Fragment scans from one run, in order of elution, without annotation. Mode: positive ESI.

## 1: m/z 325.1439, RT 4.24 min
107.112:2
139.130:7
142.884:100
153.116:2
155.141:1
171.203:3
199.167:3
238.248:2
245.211:3
255.290:5
264.279:2
265.182:2
267.217:5
269.278:1
282.302:4
282.977:2
288.198:7
289.253:3
292.313:1
306.306:10
307.191:32
308.137:4

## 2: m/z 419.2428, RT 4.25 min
127.165:100
148.981:31
172.169:10
213.200:16
251.098:28
253.154:16
285.340:14
293.181:29
297.191:13
311.126:18
313.012:30
337.183:11
341.281:14
345.097:24
347.270:12
354.899:33
356.738:29
362.273:20
378.171:16
383.427:30
396.403:37
401.250:73

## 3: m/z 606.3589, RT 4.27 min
247.306:2
265.239:1
423.180:11
449.406:2
455.204:18
481.165:16
547.517:12
548.266:100
588.045:4

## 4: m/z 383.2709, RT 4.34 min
94.973:1
116.986:100
169.115:1
221.201:1
229.283:1
257.291:2
282.997:3
297.299:2
309.279:1
313.198:2
320.140:1
323.275:2
325.096:48
326.120:2
327.158:1
339.259:2
347.233:2
353.195:1
363.210:2
364.360:2
365.327:12
366.231:4

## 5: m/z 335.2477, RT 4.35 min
238.218:70
274.195:100
299.270:9
335.248:21

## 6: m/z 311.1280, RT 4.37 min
98.922:1
104.132:1
104.931:1
118.066:1
118.844:1
132.824:1
142.939:89
149.061:13
202.854:1
211.134:1
218.208:1
219.194:1
227.114:1
311.128:100

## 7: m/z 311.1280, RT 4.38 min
121.008:4
123.052:8
142.951:55
149.030:100
151.055:6
183.170:4
211.183:5
219.267:7
235.189:4
237.006:9
239.047:5
240.243:3
250.215:7
251.260:33
252.101:6
258.251:3
265.209:6
275.244:23
279.252:20
280.236:4
283.081:14
293.140:61

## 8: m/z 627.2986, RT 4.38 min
142.908:1
164.884:2
311.154:20
325.127:100
326.190:2
339.173:14
361.399:1
399.003:1
431.033:40
431.787:5
443.440:1
445.111:21
446.161:1
459.169:2
469.424:1
491.350:1
543.352:1
545.119:1
569.347:2
577.029:2
604.694:3
609.516:3

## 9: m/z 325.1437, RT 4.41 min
137.106:2
141.126:2
143.041:100
165.216:4
197.138:4
209.226:2
243.302:6
250.182:3
251.051:3
264.271:2
265.232:4
267.265:5
269.258:3
278.235:3
279.320:6
281.819:7
288.208:8
289.143:4
290.297:12
297.345:5
307.295:18
308.701:3

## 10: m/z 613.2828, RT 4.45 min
142.939:20
164.922:2
213.922:1
311.128:100
311.154:2
325.144:96
405.459:1
465.182:1
613.282:2

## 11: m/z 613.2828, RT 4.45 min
142.875:2
164.906:2
311.108:85
312.033:3
321.166:1
325.136:100
326.157:3
358.076:2
431.054:29
443.765:1
445.154:12
553.275:1
555.451:3
595.160:1

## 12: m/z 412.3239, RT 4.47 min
105.085:5
117.147:18
118.127:12
146.024:10
200.197:34
212.112:13
213.183:6
225.901:6
260.950:9
266.141:5
286.224:8
306.221:42
319.240:49
325.279:5
327.279:5
342.286:4
352.187:17
366.338:5
371.077:11
376.448:7
394.356:22
395.395:100

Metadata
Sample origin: Homo sapiens
MS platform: LTQ Orbitrap Velos
Run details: time: 48 h; treatment: viral protein NSP1 plasmid; material: cells; strain: HEK293T
Study: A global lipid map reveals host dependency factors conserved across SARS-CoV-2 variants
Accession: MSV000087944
